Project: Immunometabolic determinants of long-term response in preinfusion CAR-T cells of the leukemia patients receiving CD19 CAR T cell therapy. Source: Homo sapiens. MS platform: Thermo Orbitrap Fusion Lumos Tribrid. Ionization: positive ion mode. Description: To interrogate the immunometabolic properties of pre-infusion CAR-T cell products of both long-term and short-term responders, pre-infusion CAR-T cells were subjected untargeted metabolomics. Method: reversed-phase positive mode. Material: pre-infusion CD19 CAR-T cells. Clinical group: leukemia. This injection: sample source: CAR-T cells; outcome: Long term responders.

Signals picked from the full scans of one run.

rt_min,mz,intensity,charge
5.31,1057.2649,3.5e5,-
5.31,264.1595,3.3e5,-
5.31,933.1184,3.2e5,-
5.31,1057.3310,3.1e5,-
5.31,592.3178,2.6e5,-
5.31,881.0557,1.6e5,3
5.32,933.1757,4.4e5,-
5.32,991.1868,4.2e5,-
5.32,991.2488,3.7e5,-
5.32,881.1661,3.5e5,-
5.32,932.9402,3.4e5,-
5.32,1132.6404,3.4e5,-
5.32,1057.1314,3.4e5,-
5.32,1057.1997,3.2e5,-
5.32,933.2361,3.0e5,-
5.32,932.8225,2.6e5,-
5.32,991.3110,2.5e5,-
5.32,1132.5681,2.3e5,-
5.32,1132.7124,2.2e5,-
5.32,1219.6880,2.2e5,-
5.32,622.3646,2.1e5,-
5.32,881.2777,2.1e5,-
5.32,1219.8448,2.0e5,-
5.32,143.9969,2.0e5,-
5.32,211.0943,2.0e5,-
5.32,1220.0764,1.9e5,-
5.32,1132.8540,1.9e5,-
5.32,1132.4965,1.9e5,2
5.32,1219.4578,1.9e5,-
5.32,1057.5333,1.7e5,-
5.32,186.9564,1.6e5,-
5.33,932.8821,3.4e5,-
5.33,881.2223,3.1e5,-
5.33,453.3438,3.1e5,1
5.33,990.9977,2.2e5,2
5.33,1057.4652,2.2e5,-
5.33,178.2849,2.1e5,-
5.33,1321.1591,1.7e5,-
5.33,1219.9203,1.7e5,-
5.33,1321.4106,1.6e5,-
5.34,652.4117,1.4e6,1
5.34,218.2114,1.3e6,1
5.34,158.9613,6.7e5,-
5.34,991.3748,3.3e5,-
5.34,991.1242,2.4e5,-
5.35,284.2068,1.4e6,1
5.35,1132.7828,2.8e5,-
5.35,991.0617,2.0e5,-
5.35,1057.3995,1.9e5,-
5.37,566.4278,5.4e5,1
5.39,198.1278,2.1e5,-
5.39,636.3440,1.9e5,-
5.40,348.7226,3.2e5,2
5.41,357.2359,7.0e5,2
5.41,696.4379,6.6e5,1
5.41,143.0396,2.4e5,-
5.41,128.9507,1.6e5,-
5.42,167.0127,3.4e5,-
5.43,128.1070,2.4e5,-
5.43,213.1121,1.7e5,-
5.44,341.1572,1.7e5,-
5.45,253.1048,1.8e5,-
5.46,379.2489,7.5e5,2
5.46,740.4638,4.2e5,1
5.46,370.7356,3.4e5,2
5.47,436.1749,2.8e5,-
5.47,145.0353,2.0e5,-
5.52,401.2620,7.8e5,2
5.52,392.7488,3.4e5,2
5.52,271.1153,2.5e5,-
5.52,784.4902,2.5e5,1
5.53,124.0869,2.4e5,-
5.54,125.9862,6.3e5,-
5.55,414.7619,3.3e5,2
5.55,218.2115,3.1e5,-
5.56,423.2753,8.9e5,2
5.56,537.1662,3.5e5,-
5.56,178.2830,1.7e5,-
5.58,197.1033,1.0e6,-
5.58,179.0928,7.0e5,-
5.58,113.1072,4.4e5,-
5.60,209.1002,1.5e6,1
5.60,121.0842,1.4e6,-
5.60,167.0895,8.2e5,1
5.60,253.0641,5.0e5,-
5.60,436.7750,2.1e5,-
5.60,445.2883,7.2e5,2
5.61,225.1136,1.1e6,1
5.61,710.3469,1.6e5,2
5.62,169.9773,1.7e5,-
5.64,122.0965,1.5e6,-
5.64,126.1025,3.4e5,-
5.64,458.7882,2.1e5,-
5.65,467.3013,8.6e5,2
5.65,123.0804,4.0e5,-
5.65,109.0648,2.4e5,-
5.65,285.1310,1.6e5,-
5.67,113.0708,9.0e5,-
5.67,188.0707,2.9e5,-
5.67,159.0916,2.4e5,-
5.67,201.1023,2.1e5,-
5.68,247.1078,1.2e6,1
5.68,115.0865,5.0e5,-
5.68,113.1072,4.9e5,1
5.68,489.3145,4.3e5,2
5.68,165.0909,2.6e5,-
5.72,113.1072,4.2e5,-
5.72,111.0804,3.6e5,-
5.72,171.1015,2.1e5,-
5.72,511.3276,4.4e5,2
5.75,125.0363,3.5e5,-
5.77,533.3409,4.7e5,2
5.79,115.0865,5.6e5,-
5.79,555.3538,3.2e5,2
5.79,200.2009,1.9e5,-
5.81,127.0865,9.8e5,-
5.81,113.1072,5.6e5,-
5.82,577.3670,6.2e5,2
5.82,171.1127,2.1e5,-
5.82,123.0804,1.8e5,-
5.84,599.3800,3.0e5,-
5.84,239.1290,2.8e5,-
5.86,100.0393,1.9e5,-
5.88,621.3932,4.6e5,2
5.88,218.2115,2.1e5,-
5.89,113.1072,4.7e5,-
5.90,643.4061,2.0e5,2
5.91,122.0713,5.5e5,-
5.95,118.0862,9.6e5,1
5.95,113.1071,5.4e5,1
5.95,687.4326,2.7e5,-
5.98,197.1033,1.5e6,-
5.99,127.0865,1.1e6,-
5.99,122.0712,6.3e5,-
5.99,163.0978,3.7e5,-
5.99,138.0661,3.0e5,-
5.99,117.0658,2.0e5,-
5.99,126.0660,2.0e5,-
6.00,163.1328,1.2e6,1
6.00,185.1150,7.2e5,-
6.01,113.0709,1.3e6,-
6.01,137.0820,2.7e5,-
6.01,202.1084,2.6e5,-
6.01,166.0974,1.8e5,-
6.04,181.1084,1.9e5,-
6.05,111.0915,6.0e5,-
6.05,129.1021,5.8e5,-
6.05,115.0865,5.7e5,-
6.06,158.9613,5.6e5,-
6.06,169.9772,1.8e5,-
6.06,133.0970,1.6e5,-
6.07,244.2272,1.6e5,-
6.08,1120.1943,1.9e5,-
6.08,141.1021,1.6e5,-
6.08,179.0928,1.1e6,-
6.09,1120.2600,3.7e5,-
6.09,1120.3285,2.8e5,-
6.09,1292.5298,2.5e5,-
6.09,1292.6853,2.2e5,-
6.09,1120.1291,1.7e5,3
6.09,1050.4952,1.6e5,-
6.10,253.1438,5.7e5,-
6.10,1200.3483,5.7e5,-
6.10,1200.2788,4.7e5,-
6.10,1200.4925,3.2e5,-
6.10,1200.1345,2.9e5,-
6.10,1200.4225,2.6e5,-
6.10,1292.6072,2.4e5,-
6.10,1399.9868,2.0e5,-
6.10,1050.3708,1.9e5,-
6.10,1200.0639,1.9e5,-
6.11,113.0708,1.4e6,-
6.11,131.0814,4.7e5,-
6.11,111.0552,2.9e5,-
6.11,121.0632,2.2e5,-
6.11,161.0819,1.7e5,-
6.11,136.0868,1.6e5,-
6.12,184.2052,7.1e5,-
6.12,146.1532,2.5e5,-
6.12,216.1947,2.1e5,-
6.12,203.2132,2.1e5,-
6.12,234.2052,1.9e5,-
6.12,218.2101,1.9e5,-
6.16,138.1024,1.6e5,-
6.17,246.1335,1.9e5,-
6.17,229.1071,1.6e5,-
6.19,123.0553,1.5e6,-
6.21,113.1072,5.1e5,-
6.24,142.0974,1.8e5,-
6.27,137.0708,1.6e5,-
6.29,295.1518,2.4e5,-
6.29,130.0974,1.7e5,-
6.31,171.1491,3.1e5,-
6.31,327.0395,1.9e5,-
6.37,253.1619,5.3e5,-
6.37,158.0028,2.0e5,-
6.37,151.0975,1.6e5,-
6.38,126.1025,6.4e5,-
6.43,629.3982,1.7e5,-
6.44,647.0089,2.2e5,-
6.45,327.1780,9.3e5,1
6.45,305.1960,3.3e5,-
6.45,287.1853,2.4e5,-
6.46,318.1913,2.0e5,-
6.47,311.1652,6.8e5,-
6.47,128.1181,2.7e5,-
6.47,112.0868,2.3e5,-
6.47,682.4307,2.0e5,-
6.47,153.1134,1.9e5,-
6.47,110.0712,1.8e5,-
6.47,673.4247,1.8e5,-
6.48,600.8817,1.8e5,3
6.49,212.1645,4.5e5,-
6.49,586.2061,2.4e5,-
6.49,230.1752,2.0e5,-
6.49,252.1571,2.0e5,-
6.49,593.5440,1.9e5,-
6.50,367.2127,2.9e5,-
6.50,601.0490,2.0e5,-
6.50,608.2194,1.7e5,3
6.50,608.0523,1.6e5,3
6.51,271.1724,1.0e6,-
6.51,615.5568,2.2e5,-
6.51,622.8948,2.0e5,3
6.52,637.5703,2.3e5,3
6.52,630.5668,2.2e5,-
6.52,637.4024,2.0e5,3
6.52,630.3993,1.9e5,3
6.52,1319.5097,1.7e5,-
6.52,623.0617,1.7e5,3
6.53,309.1495,5.6e5,-
6.53,645.0752,2.5e5,-
6.53,659.7509,2.5e5,-
6.53,674.4260,2.5e5,-
6.53,644.9081,2.1e5,3
6.53,666.9213,1.6e5,3
6.56,1222.3422,1.8e5,-
6.56,200.1646,1.7e5,-
6.56,624.6821,1.7e5,-
6.57,477.2387,4.3e5,1
6.61,216.1958,2.1e5,-
6.61,332.2253,1.9e5,-
6.62,257.2224,2.3e5,-
6.64,124.0869,1.4e6,-
6.66,251.1463,5.3e5,1
6.66,270.1599,3.2e5,-
6.68,262.2377,2.4e5,-
6.70,136.0215,2.1e5,-
6.72,311.1467,3.2e5,1
6.75,155.1067,5.6e5,1
6.76,137.0960,3.0e5,-
6.82,125.9862,3.8e5,-
6.82,327.1964,2.9e5,-
6.85,327.1600,3.2e5,1
6.86,198.1853,4.3e5,1
6.87,180.1748,2.6e5,-
6.87,334.1861,2.0e5,-
6.88,124.0869,7.4e5,-
6.89,195.1380,1.1e6,1
6.89,213.1485,3.0e5,-
6.89,230.1752,2.5e5,-
6.92,396.3107,1.3e6,1
6.92,257.0573,7.3e5,-
6.92,279.0393,4.0e5,-
6.92,159.0804,3.0e5,-
6.92,274.0840,2.8e5,-
6.93,422.2915,9.0e5,1
6.97,167.0127,2.8e5,-
6.97,178.2844,1.6e5,-
6.98,344.2121,8.1e5,1
6.99,341.1935,9.9e5,1
6.99,301.2011,4.6e5,-
6.99,319.2116,3.1e5,-
6.99,211.1329,2.1e5,-
7.00,124.0869,9.0e5,1
7.01,214.1802,4.3e5,1
7.01,236.1623,2.1e5,-
7.06,286.9583,1.9e5,-
7.07,339.1963,2.8e5,1
7.07,284.9612,2.2e5,-
7.08,327.1416,3.4e5,-
7.08,322.1863,1.8e5,-
7.10,123.0804,6.1e5,-
7.10,200.2373,3.5e5,-
7.11,513.2670,1.2e6,1
7.11,429.2173,2.7e5,1
7.11,401.2170,1.7e5,-
7.12,124.0869,8.4e5,-
7.12,508.3116,5.9e5,1
7.12,491.2853,2.1e5,-
7.12,369.1885,1.7e5,-
7.15,329.2144,7.0e5,-
7.15,383.1745,1.9e5,-
7.16,131.1178,9.6e5,-
7.16,214.2529,5.3e5,1
7.16,302.1964,1.6e5,-
7.19,1049.0751,3.7e5,2
7.19,261.1098,3.4e5,-
7.20,1048.8233,3.3e5,2
7.20,227.1279,3.2e5,-
7.20,167.1430,1.8e5,-
7.20,385.1835,1.8e5,-
7.20,200.2373,5.8e5,1
7.20,128.1182,1.8e5,-
7.21,301.2851,1.0e6,1
7.21,240.2323,4.2e5,-
7.22,122.0964,1.4e6,-
7.22,118.0862,1.4e6,-
7.23,311.1461,1.8e5,-
7.24,290.2691,1.3e6,1
7.25,186.2217,3.0e5,-
7.28,123.0552,1.0e6,-
7.28,178.2846,4.1e5,-
7.28,399.1688,3.9e5,-
7.28,110.8073,2.9e5,-
7.28,500.3796,2.2e5,-
7.28,400.1712,1.9e5,-
7.28,454.3372,1.8e5,-
7.28,110.8097,1.8e5,-
7.28,413.1828,1.8e5,-
7.29,131.1178,8.9e5,-
7.29,459.2271,1.6e5,-
7.31,406.1763,5.7e5,1
7.31,272.2584,3.2e5,-
7.32,439.1926,1.6e5,-
7.33,200.2373,4.8e5,1
7.34,118.0862,1.3e6,-
7.34,123.0553,1.1e6,-
7.34,240.1860,3.0e5,-
7.35,288.2898,2.9e5,-
7.35,242.2844,1.7e5,-
7.37,192.1383,2.0e5,-
7.38,297.1859,1.1e6,1
7.38,213.1022,1.9e5,-
7.40,124.0869,9.1e5,1
7.40,110.0712,1.8e5,-
7.42,527.2829,1.3e6,1
7.42,227.1463,3.7e5,-
7.42,214.2529,3.4e5,-
7.42,193.1588,3.0e5,-
7.42,415.2330,2.9e5,-
7.42,175.1482,2.5e5,-
7.43,211.1693,3.2e5,1
7.43,505.3010,2.1e5,-
7.43,523.3310,1.6e5,-
7.44,123.0553,9.6e5,-
7.44,279.0934,2.4e5,-
7.44,299.2039,1.4e6,1
7.44,288.2898,4.4e5,-
7.45,122.0964,1.3e6,-
7.46,230.2480,9.3e5,1
7.46,131.1178,8.3e5,-
7.46,343.1882,5.5e5,-
7.46,269.2111,4.7e5,1
7.46,163.1480,2.6e5,-
7.46,251.2007,2.6e5,-
7.47,237.1671,3.5e5,-
7.47,309.2042,3.4e5,1
7.47,259.1898,2.0e5,-
7.48,241.1085,1.5e6,1
7.50,415.2328,4.5e5,1
7.50,505.3010,4.0e5,1
7.50,487.2903,3.9e5,1
7.50,111.0201,3.4e5,-
7.51,365.2775,2.9e5,1
7.52,116.0525,9.3e5,-
7.52,413.1574,2.9e5,-
7.52,240.1960,2.7e5,-
7.53,131.1178,7.7e5,-
7.53,124.0869,6.3e5,-
7.54,321.1858,3.8e5,1
7.54,318.1915,2.1e5,-
7.55,263.1826,9.5e5,-
7.55,223.0637,5.8e5,-
7.55,296.1732,3.9e5,-
7.55,255.1609,1.8e5,-
7.56,111.0201,4.5e5,-
7.56,254.2117,2.2e5,-
7.57,118.0862,1.3e6,-
7.57,282.1963,3.7e5,-
7.57,253.1799,2.3e5,-
7.58,456.2436,5.4e5,1
7.59,558.4214,1.7e5,1
7.59,346.2226,1.6e5,-
7.60,225.1486,3.1e5,-
7.61,131.1178,7.3e5,-
7.61,255.1493,2.2e5,-
7.62,123.0553,1.0e6,-
7.62,124.0869,8.2e5,-
7.63,139.9878,5.5e5,-
7.63,111.0201,4.4e5,-
7.65,113.9636,8.2e5,-
7.65,126.1025,2.1e5,-
7.66,251.1827,9.4e5,-
7.66,270.1963,5.3e5,-
7.66,367.2060,4.3e5,1
7.67,302.3055,1.0e6,1
7.67,309.1859,4.7e5,-
7.67,267.1228,3.9e5,-
7.67,105.0698,3.3e5,-
